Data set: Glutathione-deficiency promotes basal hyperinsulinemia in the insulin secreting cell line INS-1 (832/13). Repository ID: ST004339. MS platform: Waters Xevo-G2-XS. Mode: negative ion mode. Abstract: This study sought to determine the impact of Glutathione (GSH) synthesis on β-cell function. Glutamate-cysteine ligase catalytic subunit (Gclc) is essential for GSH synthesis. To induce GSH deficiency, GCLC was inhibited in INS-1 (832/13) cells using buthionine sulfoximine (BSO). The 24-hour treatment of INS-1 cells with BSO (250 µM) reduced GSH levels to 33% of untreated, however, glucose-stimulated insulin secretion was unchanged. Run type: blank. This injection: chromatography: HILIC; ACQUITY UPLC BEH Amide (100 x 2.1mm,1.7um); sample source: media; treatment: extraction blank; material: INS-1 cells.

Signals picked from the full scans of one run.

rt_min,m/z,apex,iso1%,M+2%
6.60,232.925,2.4e4,-,-
6.60,376.099,3.2e3,-,-
6.61,266.087,5.7e3,-,-
6.61,270.989,4.0e3,-,-
6.61,540.191,3.5e3,29,-
6.61,352.997,4.2e4,10,54
6.61,356.993,1.5e4,14,5
6.61,225.098,5.7e3,-,-
6.61,374.978,4.9e3,-,-
6.62,371.103,3.9e3,-,-
6.62,130.086,3.7e3,-,-
6.63,197.994,3.4e3,-,-
6.63,201.024,6.0e3,-,-
6.63,365.079,3.2e3,-,-
6.65,119.015,4.3e3,-,-
6.66,316.115,1.1e4,18,-
6.66,255.232,7.7e3,19,-
6.66,155.945,4.0e3,-,-
6.68,248.970,9.1e3,-,-
6.70,76.969,6.1e3,-,-
6.70,256.962,5.3e3,-,-
6.71,322.069,9.2e3,-,-
6.71,266.084,3.6e3,-,-
6.72,118.041,3.5e3,-,-
6.73,256.958,5.3e3,-,-
6.76,146.965,3.2e3,-,-
6.78,94.980,1.6e4,-,-
6.79,159.893,3.8e3,-,-
6.80,240.870,1.4e4,7,-
6.80,237.870,8.3e3,-,-
6.80,234.873,7.1e3,-,-
6.80,162.892,6.4e3,-,-
6.80,242.873,5.7e3,-,-
6.80,239.870,5.6e3,-,-
6.80,236.870,5.0e3,-,-
6.80,160.892,4.3e3,-,-
6.80,158.894,3.2e3,-,-
6.81,238.869,8.6e3,-,-
6.81,225.166,8.1e3,-,-
6.81,310.142,5.2e3,-,-
6.82,156.894,4.3e3,-,-
6.82,256.178,3.9e3,-,-
6.84,366.122,2.2e4,17,5
6.84,365.125,4.9e3,-,-
6.84,221.031,4.2e3,-,-
6.84,311.169,4.1e3,-,-
6.85,348.177,1.1e4,-,-
6.85,155.946,4.0e3,-,-
6.86,178.983,4.5e3,-,-
6.86,214.916,3.3e3,-,-
6.87,359.124,5.6e3,-,-
6.87,425.122,5.0e3,-,-
6.87,159.022,3.8e3,-,-
6.88,174.954,6.5e3,-,-
6.88,414.136,3.3e3,-,-
6.89,154.946,4.4e4,-,-
6.89,232.925,3.0e4,-,-
6.89,233.923,4.7e3,-,-
6.89,214.913,3.5e3,-,-
6.89,196.993,3.1e4,-,-
6.89,248.973,1.0e4,-,-
6.89,414.142,3.2e3,-,-
6.90,256.962,6.7e3,-,-
6.90,173.956,7.9e3,-,-
6.91,292.891,1.0e4,-,-
6.91,197.995,3.7e3,-,-
6.92,234.920,3.4e3,-,-
6.92,266.087,3.3e3,-,-
6.92,371.107,3.2e3,-,-
6.93,280.105,9.6e3,-,-
6.93,398.121,9.3e3,-,-
6.93,469.159,6.2e3,28,-
6.93,266.084,3.3e3,-,-
6.94,544.985,6.5e3,-,-
6.95,260.998,2.6e4,-,-
6.95,151.983,1.2e4,-,-
6.95,523.002,5.7e3,-,-
6.96,462.112,2.3e4,21,-
6.97,197.566,8.6e3,-,-
6.97,440.514,3.8e4,36,-
6.97,396.142,3.3e4,18,-
6.97,325.184,1.3e4,23,-
6.97,441.622,1.0e4,-,-
6.97,476.193,9.6e3,-,-
6.97,494.027,8.6e3,-,-
6.97,496.032,7.9e3,-,-
6.97,492.025,7.1e3,-,-
6.97,434.994,5.4e3,-,-
6.97,191.017,5.1e3,-,-
6.97,452.094,4.4e3,-,-
6.97,493.028,3.8e3,-,-
6.97,438.119,3.7e3,-,-
6.98,389.050,1.4e4,-,-
6.98,387.049,1.2e4,-,-
6.98,435.127,4.9e3,-,-
6.98,415.083,3.9e3,-,-
6.98,560.078,3.8e3,-,-
6.99,456.807,5.8e3,-,-
6.99,318.972,5.1e3,12,-
6.99,576.755,4.0e3,-,-
7.00,196.923,3.6e4,-,-
7.00,322.806,3.7e3,-,-
7.00,254.895,3.9e4,-,-
7.00,238.881,3.5e4,-,-
7.00,314.861,2.2e4,11,18
7.00,97.612,2.2e4,-,-
7.00,237.882,1.8e4,-,-
7.00,138.969,1.0e4,-,-
7.00,195.927,6.9e3,-,-
7.00,312.882,6.9e3,13,-
7.00,364.968,5.4e3,16,-
7.00,218.905,4.4e3,-,-
7.00,198.972,4.0e3,13,-
7.01,285.009,1.5e4,13,-
7.01,97.958,1.5e4,-,-
7.01,346.957,1.1e4,-,-
7.01,256.889,4.3e3,-,-
7.01,336.858,7.6e3,-,-
7.01,259.838,6.9e3,12,-
7.01,179.881,3.5e3,-,-
7.01,544.110,3.4e3,22,13
7.03,228.134,3.7e3,-,-
7.03,348.177,9.9e3,15,-
7.04,248.970,9.7e3,-,-
7.06,255.235,7.2e3,-,-
7.06,531.009,5.5e3,19,-
7.06,253.912,5.4e3,-,-
7.06,330.892,4.7e3,-,-
7.06,320.825,3.4e3,-,-
7.07,240.870,1.1e4,-,-
7.07,232.922,3.4e3,-,-
7.07,500.772,3.3e3,-,-
7.09,239.173,2.7e4,-,-
7.09,298.859,2.5e4,-,-
7.09,158.924,2.1e4,-,-
7.09,316.869,1.6e4,-,-
7.09,300.848,8.2e3,-,-
7.09,376.836,7.2e3,-,-
7.09,394.847,6.0e3,-,-
7.09,220.879,5.7e3,-,-
7.09,478.790,4.0e3,-,-
7.09,442.091,3.9e3,-,-
7.09,260.872,3.9e4,-,-
7.09,430.028,3.7e3,-,-
7.10,312.855,9.4e3,-,-
7.10,234.873,8.7e3,-,-
7.10,239.870,6.7e3,-,-
7.10,310.854,6.3e3,-,-
7.10,242.873,6.3e3,-,-
7.10,309.857,5.9e3,-,-
7.10,236.870,5.6e3,-,-
7.10,314.859,4.6e3,-,-
7.10,306.856,4.6e3,-,-
7.10,311.856,3.9e3,-,-
7.10,308.855,3.9e3,-,-
7.10,415.082,3.5e3,37,-
7.10,387.048,2.4e4,19,-
7.10,237.870,9.4e3,-,-
7.10,332.057,6.9e3,-,-
7.10,328.022,5.0e3,-,-
7.10,435.125,3.6e3,-,-
7.11,325.184,3.7e4,18,6
7.11,311.169,1.3e4,19,8
7.11,291.392,9.5e3,-,-
7.11,273.073,8.9e3,-,-
7.11,247.093,7.9e3,-,-
7.11,495.164,7.6e3,27,-
7.11,339.200,6.6e3,22,10
7.11,297.151,5.0e3,22,-
7.11,418.964,4.2e3,-,-
7.11,331.056,3.6e3,-,-
7.11,323.026,3.6e3,-,-
7.11,136.963,3.4e3,-,-
7.12,440.132,3.7e4,22,-
7.12,172.958,3.5e4,-,-
7.12,314.055,1.7e4,-,-
7.12,294.083,1.6e4,-,-
7.12,154.946,1.4e4,-,-
7.12,433.041,1.3e4,-,-
7.12,196.993,1.1e4,-,-
7.12,120.011,1.0e4,-,-
7.12,313.051,8.8e3,-,-
7.12,232.925,8.3e3,-,-
7.12,307.114,7.8e3,-,-
7.12,477.189,6.1e3,-,-
7.12,280.105,5.4e3,-,-
7.12,297.156,4.8e3,23,-
7.12,154.062,4.1e3,-,-
7.12,401.067,3.4e3,-,-
7.12,329.029,1.5e4,-,-
7.12,191.018,9.4e3,9,-
7.12,424.051,3.7e3,-,-
7.13,234.914,3.9e4,-,-
7.13,333.040,1.4e4,-,-
7.13,294.879,6.5e3,-,-
7.13,98.955,1.2e4,-,-
7.13,79.955,7.1e3,-,-
7.14,240.895,3.3e4,-,-
7.14,478.789,9.6e3,-,-
7.14,338.916,1.6e4,11,-
